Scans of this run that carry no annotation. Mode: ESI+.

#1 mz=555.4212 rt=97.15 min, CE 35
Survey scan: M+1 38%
363.309/1.00 364.425/0.30 365.366/0.32 371.277/0.26 403.396/0.26 405.383/0.35 415.292/0.19 417.337/0.30 429.285/0.28 431.372/0.24 443.409/0.24 457.404/0.40 471.428/0.16 513.464/0.16

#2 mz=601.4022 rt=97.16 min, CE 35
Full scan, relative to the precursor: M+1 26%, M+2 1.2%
415.289/0.06 471.387/0.02 483.381/0.09 485.445/0.02 548.546/0.07 565.559/0.05 566.546/0.07 583.465/1.00

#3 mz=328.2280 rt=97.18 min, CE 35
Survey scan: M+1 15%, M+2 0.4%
191.105/0.03 213.041/0.04 227.110/0.03 228.197/0.02 242.202/0.03 249.249/0.04 260.315/0.03 268.208/0.42 270.268/0.11 284.232/0.07 286.306/1.00 300.287/0.04 309.233/0.37 310.233/0.21

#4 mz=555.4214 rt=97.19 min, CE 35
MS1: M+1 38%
363.307/1.00 364.307/0.27 365.320/0.34 371.237/0.25 403.342/0.23 405.357/0.27 415.412/0.20 417.424/0.24 419.401/0.20 443.383/0.25 457.352/0.37 471.395/0.17 499.385/0.22 513.492/0.20

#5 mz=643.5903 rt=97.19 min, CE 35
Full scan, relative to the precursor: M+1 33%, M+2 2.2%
307.135/0.52 335.666/0.61 371.296/0.58 392.476/1.00 433.157/0.38 471.204/0.40 530.653/0.43 533.421/0.39 580.110/0.54 581.465/0.88 599.661/0.50 601.324/0.48 624.669/0.36 625.661/1.00

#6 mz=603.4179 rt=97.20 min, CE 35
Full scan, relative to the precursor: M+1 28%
409.291/1.00 584.586/0.06 585.576/0.04

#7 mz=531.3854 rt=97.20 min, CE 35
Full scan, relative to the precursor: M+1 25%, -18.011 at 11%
345.363/0.13 363.381/0.08 371.426/0.07 373.365/0.13 405.396/0.08 419.299/0.07 432.287/0.09 433.407/0.08 461.424/0.07 471.468/1.00 489.502/0.97 502.530/0.11 503.517/0.12 513.488/0.18

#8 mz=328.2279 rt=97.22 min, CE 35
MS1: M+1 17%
183.116/0.02 213.180/0.02 242.302/0.03 249.219/0.02 260.305/0.03 268.276/0.42 270.289/0.12 284.321/0.06 286.316/1.00 300.281/0.04 309.232/0.24 310.261/0.18

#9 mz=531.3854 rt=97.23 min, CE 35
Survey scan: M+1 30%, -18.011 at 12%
331.379/0.06 335.355/0.06 345.339/0.07 363.279/0.06 373.402/0.10 387.392/0.11 391.373/0.07 419.333/0.06 433.409/0.11 461.561/0.12 471.422/1.00 489.392/0.92 503.569/0.08 513.610/0.13

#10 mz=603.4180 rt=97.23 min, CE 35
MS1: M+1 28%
409.319/1.00 584.518/0.05 585.415/0.04

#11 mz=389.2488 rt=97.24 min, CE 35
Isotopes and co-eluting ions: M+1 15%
231.174/0.10 236.180/0.16 244.131/0.14 247.231/0.11 249.242/0.14 257.172/0.15 259.118/0.70 261.232/0.10 275.162/0.86 276.199/0.25 277.248/0.32 287.307/0.21 342.324/0.10 371.324/1.00

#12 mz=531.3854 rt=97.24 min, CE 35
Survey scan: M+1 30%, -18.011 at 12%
345.368/0.14 372.373/0.07 373.334/0.23 388.434/0.10 419.421/0.10 420.497/0.07 433.289/0.17 461.530/0.10 471.443/1.00 472.443/0.74 489.406/0.97 490.478/0.78 513.574/0.11 514.580/0.08

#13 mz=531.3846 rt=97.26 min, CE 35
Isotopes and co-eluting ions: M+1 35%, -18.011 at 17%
331.227/0.06 345.291/0.08 373.405/0.10 387.379/0.09 389.398/0.07 391.408/0.06 432.400/0.08 433.473/0.06 443.527/0.06 471.506/0.94 489.404/1.00 502.458/0.06 503.539/0.08 513.565/0.08

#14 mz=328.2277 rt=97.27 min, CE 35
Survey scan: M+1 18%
182.954/0.02 242.247/0.04 260.275/0.04 268.280/0.45 270.294/0.12 284.274/0.07 286.293/1.00 300.325/0.04 309.219/0.19 310.259/0.18

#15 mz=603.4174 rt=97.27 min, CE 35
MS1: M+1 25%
409.325/1.00 584.481/0.04 585.445/0.03

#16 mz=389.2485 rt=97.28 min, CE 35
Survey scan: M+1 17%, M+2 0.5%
231.203/0.14 236.189/0.07 244.204/0.13 247.230/0.09 249.186/0.10 257.184/0.16 259.090/0.64 261.235/0.17 273.218/0.08 275.174/0.74 276.211/0.32 277.285/0.34 287.225/0.15 371.378/1.00

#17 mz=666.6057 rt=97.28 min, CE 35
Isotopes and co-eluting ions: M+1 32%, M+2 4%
259.879/0.21 301.994/0.25 309.118/0.30 369.132/0.37 500.074/0.31 602.794/0.26 606.253/0.22 620.179/0.52 622.385/0.37 623.642/0.16 625.475/0.42 634.389/0.28 648.486/1.00 649.212/0.30

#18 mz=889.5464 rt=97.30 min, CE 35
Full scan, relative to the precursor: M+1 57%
550.572/0.08 551.375/0.44 579.424/0.03 583.516/0.04 610.264/0.21 611.327/1.00 860.765/0.03 861.710/0.19

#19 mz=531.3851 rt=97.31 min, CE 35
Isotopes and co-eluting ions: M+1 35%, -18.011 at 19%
374.412/0.09 388.391/0.08 405.419/0.08 419.412/0.09 432.358/0.10 433.430/0.09 447.475/0.07 462.517/0.08 471.452/0.54 472.480/1.00 489.421/0.56 490.414/0.90 503.541/0.08 514.490/0.12

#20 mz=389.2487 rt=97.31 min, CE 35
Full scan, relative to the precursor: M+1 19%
217.208/0.08 231.198/0.14 244.142/0.20 247.179/0.14 249.255/0.10 257.222/0.17 259.172/0.55 261.170/0.14 273.151/0.07 275.168/0.64 276.150/0.23 277.250/0.33 287.257/0.14 371.343/1.00

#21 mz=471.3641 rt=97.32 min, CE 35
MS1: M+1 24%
261.201/0.20 329.328/0.31 331.307/0.22 343.387/0.26 357.384/0.29 359.408/0.41 372.347/0.46 373.322/1.00 386.669/0.24 387.394/0.69 401.386/0.34 429.459/0.30 442.405/0.39 453.453/0.42

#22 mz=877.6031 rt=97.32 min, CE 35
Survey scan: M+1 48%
615.167/0.12 629.629/0.08 639.201/0.09 647.554/0.10 715.152/0.19 715.850/0.28 733.667/0.23 757.677/0.31 775.628/0.63 793.601/0.12 816.933/0.19 817.615/1.00 835.516/0.69 859.430/0.22

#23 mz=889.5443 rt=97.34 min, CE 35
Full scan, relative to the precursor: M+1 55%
550.302/0.08 551.356/0.48 579.452/0.03 583.463/0.04 609.608/0.03 610.512/0.26 611.393/1.00 860.806/0.04 861.781/0.22

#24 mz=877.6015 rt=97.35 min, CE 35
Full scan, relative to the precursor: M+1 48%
597.416/0.10 621.446/0.12 639.298/0.28 697.539/0.18 705.465/0.10 715.632/0.49 733.746/0.12 757.624/0.38 775.045/0.17 775.701/0.76 816.853/0.15 817.600/1.00 835.431/0.59 859.280/0.16

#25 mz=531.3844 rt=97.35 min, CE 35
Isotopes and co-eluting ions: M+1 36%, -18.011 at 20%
373.343/0.12 388.393/0.10 389.351/0.09 432.297/0.12 433.346/0.17 434.386/0.09 461.501/0.09 462.463/0.10 471.452/0.74 472.552/1.00 489.411/0.94 490.447/1.00 503.357/0.14 514.582/0.09

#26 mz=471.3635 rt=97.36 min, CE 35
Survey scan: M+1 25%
329.298/0.52 343.296/0.32 345.388/0.66 357.356/0.25 359.290/0.34 371.350/0.25 372.256/0.44 373.316/0.97 387.399/1.00 401.429/0.30 429.449/0.38 442.361/0.37 443.479/0.52 453.421/0.45

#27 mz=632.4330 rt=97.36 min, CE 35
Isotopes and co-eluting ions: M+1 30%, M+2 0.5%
328.382/0.05 329.251/0.05 345.216/0.05 370.368/0.09 386.423/0.08 430.261/0.07 446.384/0.15 471.486/0.05 512.543/0.19 530.558/0.09 572.432/1.00 589.632/0.04 590.562/0.15 614.469/0.10

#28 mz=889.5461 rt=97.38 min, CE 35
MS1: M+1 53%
550.517/0.09 551.410/0.47 579.452/0.03 583.508/0.04 609.586/0.03 610.554/0.26 611.388/1.00 860.828/0.04 861.706/0.20

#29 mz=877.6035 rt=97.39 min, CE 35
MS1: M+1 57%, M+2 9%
615.219/0.18 617.303/0.11 621.284/0.21 639.032/0.26 687.604/0.15 715.247/0.25 715.852/0.41 733.446/0.11 757.748/0.46 775.039/0.13 775.687/0.55 817.633/1.00 835.596/0.52 859.261/0.18

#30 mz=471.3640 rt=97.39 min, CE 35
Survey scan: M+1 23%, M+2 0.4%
329.394/0.44 331.315/0.22 343.410/0.42 345.338/0.66 357.363/0.36 359.407/0.40 372.367/0.45 373.396/1.00 387.363/0.79 401.456/0.32 429.465/0.44 442.385/0.32 443.497/0.54 453.395/0.49

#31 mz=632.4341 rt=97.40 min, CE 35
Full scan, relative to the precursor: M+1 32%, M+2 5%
245.145/0.04 304.289/0.04 345.348/0.05 386.365/0.09 398.353/0.06 414.405/0.05 446.500/0.14 471.326/0.06 512.502/0.28 530.536/0.14 571.966/0.07 572.591/1.00 590.571/0.08 614.519/0.07

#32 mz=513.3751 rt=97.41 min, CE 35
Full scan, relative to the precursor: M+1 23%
271.141/0.11 289.198/0.11 327.241/0.22 369.403/0.21 373.221/0.12 387.379/0.22 401.491/0.16 414.386/0.13 429.450/0.29 453.435/1.00 471.547/0.72 484.550/0.16 485.560/0.11 495.313/0.14

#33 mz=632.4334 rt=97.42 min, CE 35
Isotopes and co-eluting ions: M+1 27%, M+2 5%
304.273/0.06 314.969/0.05 386.311/0.05 400.425/0.06 418.509/0.05 446.431/0.14 470.814/0.11 471.501/0.05 489.526/0.05 512.568/0.31 530.531/0.15 572.535/1.00 590.734/0.15 614.431/0.09

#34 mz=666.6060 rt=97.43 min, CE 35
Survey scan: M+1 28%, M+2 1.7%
363.947/0.18 373.322/0.40 424.948/0.20 433.385/0.18 459.552/0.23 578.349/0.24 581.665/0.18 606.304/0.32 607.386/0.39 617.264/0.41 639.172/0.20 646.801/0.21 648.498/1.00 649.556/0.29

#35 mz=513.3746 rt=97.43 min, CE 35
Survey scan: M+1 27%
271.237/0.12 289.225/0.12 327.247/0.30 369.363/0.20 373.457/0.16 383.369/0.17 415.418/0.15 428.379/0.12 429.419/0.33 453.550/1.00 471.513/0.84 484.541/0.13 485.494/0.12 495.291/0.23

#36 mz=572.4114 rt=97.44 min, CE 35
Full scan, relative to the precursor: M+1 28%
406.396/0.13 430.496/0.07 432.472/0.05 444.351/0.21 458.560/0.06 471.501/0.06 474.558/0.08 512.475/0.91 529.435/0.05 530.537/1.00 531.458/0.20 543.496/0.10 553.594/0.08 554.465/0.14

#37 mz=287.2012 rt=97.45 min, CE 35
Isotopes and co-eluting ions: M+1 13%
128.942/0.04 146.918/0.06 161.097/0.08 189.012/1.00 203.102/0.05 227.149/0.04 245.194/0.32 258.234/0.10 259.206/0.05 268.205/0.05 269.191/0.05 271.239/0.14 272.273/0.05 284.264/0.07

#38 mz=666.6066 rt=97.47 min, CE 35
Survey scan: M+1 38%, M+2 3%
436.132/0.43 506.298/0.16 526.983/0.19 535.397/0.16 551.855/0.21 596.483/0.17 605.894/0.30 610.637/0.19 625.193/0.19 631.539/0.16 636.152/0.25 648.052/1.00 648.667/1.00 649.289/0.37

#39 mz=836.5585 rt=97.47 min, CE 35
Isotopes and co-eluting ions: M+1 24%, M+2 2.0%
313.339/1.00 337.292/0.55 539.356/0.61 563.271/0.39 575.514/0.72 637.533/0.06 715.625/0.06 767.826/0.06 775.660/0.06 783.388/0.07 793.579/0.18 801.597/0.34 818.167/0.31 819.022/0.15

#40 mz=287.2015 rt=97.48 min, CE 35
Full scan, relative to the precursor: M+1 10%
146.995/0.05 161.102/0.06 175.140/0.03 189.055/1.00 201.136/0.04 203.125/0.07 227.212/0.04 245.093/0.33 258.261/0.09 259.284/0.05 269.246/0.05 271.303/0.11 272.210/0.04 284.217/0.08

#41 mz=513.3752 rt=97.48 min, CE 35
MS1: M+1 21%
261.264/0.09 271.229/0.10 289.067/0.11 327.276/0.32 331.355/0.10 369.369/0.29 373.236/0.14 429.453/0.23 453.391/1.00 471.402/0.66 484.510/0.15 485.475/0.14 495.131/0.30 496.093/0.13

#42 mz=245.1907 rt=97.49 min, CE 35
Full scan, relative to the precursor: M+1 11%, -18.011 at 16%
128.916/0.16 133.049/0.27 143.078/0.22 146.990/0.71 157.078/0.18 160.998/1.00 171.144/0.19 173.094/0.13 175.084/0.64 185.192/0.18 189.148/0.33 203.158/0.25 217.214/0.49 227.148/0.65

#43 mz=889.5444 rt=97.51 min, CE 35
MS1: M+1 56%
550.676/0.03 551.412/0.38 552.357/0.11 579.359/0.02 583.384/0.03 611.318/1.00 612.330/0.26 861.673/0.16 862.746/0.08

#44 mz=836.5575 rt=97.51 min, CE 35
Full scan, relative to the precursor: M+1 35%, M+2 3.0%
313.273/1.00 331.318/0.05 337.395/0.37 465.316/0.05 539.332/0.78 563.420/0.38 575.522/0.82 674.568/0.09 700.044/0.08 793.477/0.07 801.554/0.28 817.739/0.17 818.666/0.11 819.423/0.08

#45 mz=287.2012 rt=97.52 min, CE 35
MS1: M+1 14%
129.075/0.04 147.049/0.07 161.032/0.06 188.137/0.05 189.024/1.00 203.091/0.10 245.267/0.30 258.279/0.11 259.198/0.04 268.225/0.05 269.246/0.05 271.218/0.12 272.236/0.04 284.234/0.06

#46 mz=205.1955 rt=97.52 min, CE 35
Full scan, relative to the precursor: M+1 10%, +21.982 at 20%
80.948/0.03 94.974/0.15 106.987/0.06 109.054/0.23 121.027/0.14 122.985/0.10 134.992/0.35 149.006/1.00 163.026/0.09 177.108/0.02

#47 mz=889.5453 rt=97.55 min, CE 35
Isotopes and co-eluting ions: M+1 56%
551.341/0.41 552.371/0.11 579.358/0.03 583.380/0.03 611.312/1.00 612.367/0.25 861.703/0.14 862.754/0.08

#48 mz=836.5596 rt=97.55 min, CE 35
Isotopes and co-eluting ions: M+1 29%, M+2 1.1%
313.385/1.00 330.906/0.03 337.362/0.41 465.445/0.05 539.375/0.57 563.317/0.23 575.600/0.79 593.725/0.05 700.506/0.03 715.702/0.04 801.485/0.14 804.848/0.03 818.557/0.07 819.529/0.05

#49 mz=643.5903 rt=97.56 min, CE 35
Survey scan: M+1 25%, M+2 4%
392.807/0.14 409.377/0.16 427.326/0.12 438.855/0.12 471.730/0.13 481.216/0.18 517.335/0.14 533.223/0.12 567.212/0.16 581.451/0.26 597.436/0.22 620.478/0.20 625.327/1.00 626.669/0.12

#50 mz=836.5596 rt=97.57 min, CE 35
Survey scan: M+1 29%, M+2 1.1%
313.299/1.00 338.325/0.05 465.387/0.09 539.328/0.69 540.439/0.10 563.392/0.26 564.360/0.05 575.543/0.65 576.707/0.13 592.953/0.04 801.497/0.12 802.632/0.04 818.630/0.06 819.600/0.08

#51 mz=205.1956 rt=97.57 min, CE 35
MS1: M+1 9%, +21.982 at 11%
81.010/0.04 94.933/0.18 107.024/0.05 108.989/0.23 120.914/0.16 123.085/0.10 135.016/0.37 149.086/1.00 163.111/0.10 177.082/0.02

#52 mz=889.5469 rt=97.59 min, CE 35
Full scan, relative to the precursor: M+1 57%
551.317/0.41 552.322/0.12 579.331/0.02 583.306/0.03 611.299/1.00 612.333/0.24 861.700/0.14 862.755/0.07

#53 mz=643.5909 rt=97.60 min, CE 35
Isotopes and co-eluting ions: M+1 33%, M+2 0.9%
223.108/0.10 253.304/0.10 283.176/0.07 407.306/0.09 413.404/0.07 514.892/0.07 540.503/0.11 551.416/0.12 569.929/0.07 594.340/0.07 608.321/0.11 625.463/1.00 626.499/0.23 633.824/0.08

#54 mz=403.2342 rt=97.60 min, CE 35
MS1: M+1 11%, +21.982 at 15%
152.973/0.06 268.869/0.05 273.061/0.10 327.399/0.02 329.041/1.00 361.089/0.28 384.473/0.06 385.443/0.14

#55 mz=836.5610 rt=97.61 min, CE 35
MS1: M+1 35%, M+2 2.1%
313.296/1.00 314.279/0.14 337.317/0.50 338.416/0.04 465.264/0.07 539.259/0.79 540.431/0.15 563.324/0.30 575.509/0.72 576.518/0.14 766.497/0.03 801.490/0.20 818.730/0.08 819.551/0.12

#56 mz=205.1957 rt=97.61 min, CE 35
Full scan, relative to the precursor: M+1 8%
80.955/0.03 94.969/0.17 107.016/0.06 109.042/0.22 120.943/0.14 123.032/0.09 135.060/0.36 149.065/1.00 163.025/0.11

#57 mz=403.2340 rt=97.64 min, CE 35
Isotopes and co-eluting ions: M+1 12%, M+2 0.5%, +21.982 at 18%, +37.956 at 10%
151.032/0.04 152.112/0.02 153.010/0.04 213.013/0.02 268.773/0.02 272.967/0.13 328.897/1.00 361.076/0.08 374.817/0.02 384.364/0.03 385.391/0.11

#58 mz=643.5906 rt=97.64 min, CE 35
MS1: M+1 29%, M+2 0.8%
311.309/0.05 335.355/0.08 373.333/0.04 375.446/0.07 401.231/0.05 423.481/0.05 565.396/0.07 581.717/0.05 583.450/0.06 592.280/0.06 601.646/0.04 612.353/0.06 625.448/1.00 626.554/0.04

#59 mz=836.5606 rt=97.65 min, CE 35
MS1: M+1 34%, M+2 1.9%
263.131/0.05 313.364/1.00 331.009/0.05 337.407/0.48 465.326/0.11 539.255/0.92 540.402/0.08 563.427/0.28 575.532/0.72 576.646/0.15 801.372/0.17 802.425/0.08 819.513/0.18 820.507/0.04

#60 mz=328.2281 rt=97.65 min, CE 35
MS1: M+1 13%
129.016/0.07 143.042/0.05 155.083/0.04 213.207/0.07 227.088/0.07 249.184/0.09 268.224/0.38 270.176/0.13 281.227/0.05 284.244/0.05 286.303/0.85 300.275/0.05 309.221/1.00 310.219/0.39

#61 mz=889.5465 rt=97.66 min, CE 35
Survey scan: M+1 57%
551.434/0.26 552.339/0.40 553.433/0.09 580.402/0.02 584.436/0.03 611.335/0.60 612.325/1.00 613.432/0.25 858.472/0.02 862.670/0.22 863.827/0.10

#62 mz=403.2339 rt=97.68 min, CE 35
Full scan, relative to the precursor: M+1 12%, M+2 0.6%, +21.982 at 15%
135.066/0.02 151.089/0.03 152.017/0.04 152.949/0.11 174.844/0.03 217.030/0.03 251.275/0.03 260.081/0.03 272.847/0.17 328.878/1.00 361.031/0.03 367.691/0.03 373.264/0.03 385.131/0.31

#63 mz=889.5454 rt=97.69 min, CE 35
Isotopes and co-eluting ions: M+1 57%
551.376/0.25 552.339/0.39 553.436/0.09 579.349/0.02 580.278/0.03 583.365/0.02 584.399/0.03 611.309/0.55 612.323/1.00 613.348/0.25 862.653/0.22 863.658/0.09

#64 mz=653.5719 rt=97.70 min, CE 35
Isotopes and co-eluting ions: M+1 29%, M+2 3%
215.198/0.06 271.217/0.16 272.189/0.08 273.090/0.05 383.327/0.30 387.085/0.05 389.267/0.05 401.363/0.09 403.261/0.07 521.202/0.09 594.479/0.06 617.574/0.06 635.529/1.00 636.454/0.06

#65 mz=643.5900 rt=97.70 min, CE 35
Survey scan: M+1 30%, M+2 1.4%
201.048/0.18 310.241/0.22 399.311/0.24 413.135/0.34 432.411/0.36 446.345/0.23 459.405/0.61 490.511/0.19 567.560/0.17 587.281/0.21 608.871/0.30 623.446/0.35 626.523/1.00 627.265/0.33

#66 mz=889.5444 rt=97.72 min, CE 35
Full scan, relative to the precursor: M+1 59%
550.505/0.09 551.404/0.46 579.452/0.02 583.457/0.04 610.295/0.21 611.344/1.00 860.683/0.02 861.676/0.19

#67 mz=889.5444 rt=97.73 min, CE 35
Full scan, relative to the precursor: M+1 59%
551.374/0.25 552.323/0.35 553.329/0.08 579.300/0.03 580.358/0.02 584.421/0.03 611.301/0.50 612.339/1.00 613.331/0.21 862.557/0.21 863.794/0.10

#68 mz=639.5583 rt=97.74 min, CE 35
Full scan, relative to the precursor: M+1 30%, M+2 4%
205.053/0.10 233.030/0.04 369.242/0.08 387.301/0.27 389.318/0.83 406.963/0.40 418.437/0.04 459.998/0.04 593.269/0.05 603.581/0.07 611.608/0.21 621.511/1.00 622.354/0.04 630.554/0.10

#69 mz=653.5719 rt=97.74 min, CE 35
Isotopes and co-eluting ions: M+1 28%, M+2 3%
201.114/0.06 215.065/0.05 271.069/0.09 272.148/0.07 333.009/0.05 383.402/0.25 389.407/0.08 401.171/0.11 521.188/0.12 593.385/0.08 594.387/0.09 599.676/0.05 635.129/0.10 635.735/1.00

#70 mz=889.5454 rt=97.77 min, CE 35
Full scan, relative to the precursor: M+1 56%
550.519/0.09 551.387/0.43 579.394/0.03 583.421/0.03 609.461/0.03 610.349/0.17 611.351/1.00 860.851/0.03 861.775/0.18

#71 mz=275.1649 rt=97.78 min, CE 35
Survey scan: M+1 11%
175.000/0.02 189.124/0.02 204.028/1.00 205.133/0.03 275.163/0.24

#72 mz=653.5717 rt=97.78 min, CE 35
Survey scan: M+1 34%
201.033/0.06 271.116/0.13 272.161/0.07 273.202/0.08 369.347/0.05 383.400/0.33 387.354/0.08 401.291/0.12 403.478/0.10 520.173/0.08 521.305/0.16 593.305/0.06 634.936/0.19 635.689/1.00

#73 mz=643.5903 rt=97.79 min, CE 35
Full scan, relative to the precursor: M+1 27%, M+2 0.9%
371.170/0.31 425.650/0.38 454.045/0.23 459.258/1.00 469.305/0.27 488.766/0.25 542.270/0.21 549.563/0.23 563.438/0.25 583.725/0.20 598.234/0.41 625.934/0.29 626.600/0.78 627.377/0.23

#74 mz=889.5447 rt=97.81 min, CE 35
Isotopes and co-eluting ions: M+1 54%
550.527/0.09 551.410/0.47 579.360/0.03 583.419/0.03 609.605/0.03 610.457/0.23 611.336/1.00 860.897/0.04 861.729/0.18

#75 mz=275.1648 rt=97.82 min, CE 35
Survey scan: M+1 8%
175.110/0.02 204.008/1.00 205.030/0.04

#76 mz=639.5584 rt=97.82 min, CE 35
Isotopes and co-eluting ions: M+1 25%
219.142/0.04 261.173/0.07 369.317/0.07 371.318/0.10 387.290/0.32 389.351/0.86 406.996/0.63 439.460/0.05 445.492/0.04 463.266/0.03 479.959/0.04 607.296/0.04 611.608/0.14 621.420/1.00

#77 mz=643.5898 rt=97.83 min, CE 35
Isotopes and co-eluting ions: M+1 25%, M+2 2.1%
325.305/0.18 416.456/0.14 437.248/0.14 445.791/0.15 513.040/0.18 577.335/0.39 584.489/0.28 598.382/0.21 608.659/0.24 616.083/0.20 616.691/0.15 626.333/1.00 627.418/0.60 628.330/0.17

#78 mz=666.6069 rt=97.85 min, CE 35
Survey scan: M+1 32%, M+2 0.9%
307.236/0.36 314.333/0.32 499.458/0.58 502.553/0.47 518.931/0.38 537.808/0.31 579.156/0.38 603.840/0.36 606.554/0.93 621.181/0.47 634.947/0.57 648.320/1.00 649.039/0.35 650.849/0.38

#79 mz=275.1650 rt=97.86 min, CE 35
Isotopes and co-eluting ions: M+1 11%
175.092/0.03 203.185/0.03 204.057/1.00 205.117/0.03

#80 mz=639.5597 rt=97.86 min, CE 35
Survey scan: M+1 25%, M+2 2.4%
191.229/0.04 305.204/0.03 319.193/0.03 369.242/0.18 387.317/0.34 389.220/0.86 406.944/0.42 469.179/0.03 483.570/0.03 541.522/0.03 593.718/0.07 611.542/0.24 621.522/1.00 622.705/0.04

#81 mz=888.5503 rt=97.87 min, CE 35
537.427/0.04 538.225/0.04 549.553/0.10 550.459/0.45 566.472/0.02 578.477/0.03 582.411/0.03 608.268/0.02 609.329/0.15 610.442/1.00 856.528/0.04 860.604/0.18

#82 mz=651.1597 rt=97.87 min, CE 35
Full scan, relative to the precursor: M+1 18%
271.066/1.00 403.058/0.04 433.149/0.05 519.230/0.63 565.249/0.07 619.399/0.03 632.587/0.05 633.444/0.05

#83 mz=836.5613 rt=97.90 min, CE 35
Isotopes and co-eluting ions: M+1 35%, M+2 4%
313.386/1.00 337.328/0.44 355.180/0.04 465.068/0.09 488.051/0.04 539.400/0.79 563.323/0.29 575.476/0.76 610.422/0.03 801.430/0.22 804.421/0.03 817.716/0.04 818.761/0.07 819.521/0.10

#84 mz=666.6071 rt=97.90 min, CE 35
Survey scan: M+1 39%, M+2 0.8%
490.473/0.08 539.916/0.08 562.391/0.11 592.843/0.15 594.631/0.08 606.852/0.15 610.162/0.09 617.387/0.08 620.187/0.09 630.513/0.17 647.786/0.11 648.472/1.00 649.579/0.31 650.412/0.08

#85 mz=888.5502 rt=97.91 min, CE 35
537.416/0.05 538.325/0.03 549.562/0.11 550.363/0.40 551.497/0.02 566.324/0.02 578.417/0.03 582.366/0.04 609.439/0.21 610.441/1.00 856.484/0.03 860.003/0.02 860.776/0.16 870.758/0.02

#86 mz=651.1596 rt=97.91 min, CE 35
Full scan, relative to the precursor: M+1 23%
271.198/1.00 433.117/0.05 475.204/0.03 519.152/0.79 565.248/0.06 619.391/0.04 632.681/0.07 633.627/0.06

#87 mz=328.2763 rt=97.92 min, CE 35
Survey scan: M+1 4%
97.002/0.02 128.923/0.04 213.169/0.04 214.256/0.04 227.037/0.04 228.220/0.04 249.204/0.04 268.242/0.12 282.268/0.06 285.171/0.04 286.342/0.21 300.254/0.03 309.248/0.40 310.222/1.00

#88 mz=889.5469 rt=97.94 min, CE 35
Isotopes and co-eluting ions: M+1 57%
551.333/0.45 552.339/0.12 579.358/0.03 583.466/0.03 610.401/0.08 611.347/1.00 612.322/0.26 861.693/0.17 862.683/0.08

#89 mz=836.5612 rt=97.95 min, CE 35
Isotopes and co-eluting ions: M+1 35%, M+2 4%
313.346/1.00 330.957/0.03 337.307/0.33 354.937/0.04 465.305/0.12 539.328/0.83 563.388/0.28 575.557/0.71 590.777/0.03 705.849/0.02 801.669/0.18 817.821/0.04 818.675/0.05 819.549/0.10

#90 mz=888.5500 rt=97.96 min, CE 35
537.298/0.04 549.284/0.06 550.359/0.47 577.978/0.02 582.444/0.03 609.400/0.22 610.367/1.00 856.154/0.02 856.759/0.03 860.620/0.20

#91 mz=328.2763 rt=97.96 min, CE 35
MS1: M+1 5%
128.907/0.05 143.009/0.03 169.124/0.03 213.072/0.06 227.107/0.04 228.107/0.04 249.131/0.05 250.189/0.09 268.291/0.11 282.287/0.08 286.220/0.26 300.225/0.04 309.261/0.43 310.215/1.00

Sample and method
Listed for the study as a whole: Petroselinum crispum, blank sample
Acquired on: LTQ-FT (Thermo Fisher Scientific)
Run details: treatment: cultivation shelf grown; organism: Petroselinum crispum; cultivar: Paramount; tissue: root
Data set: LC-MS analysis of parsley
Repository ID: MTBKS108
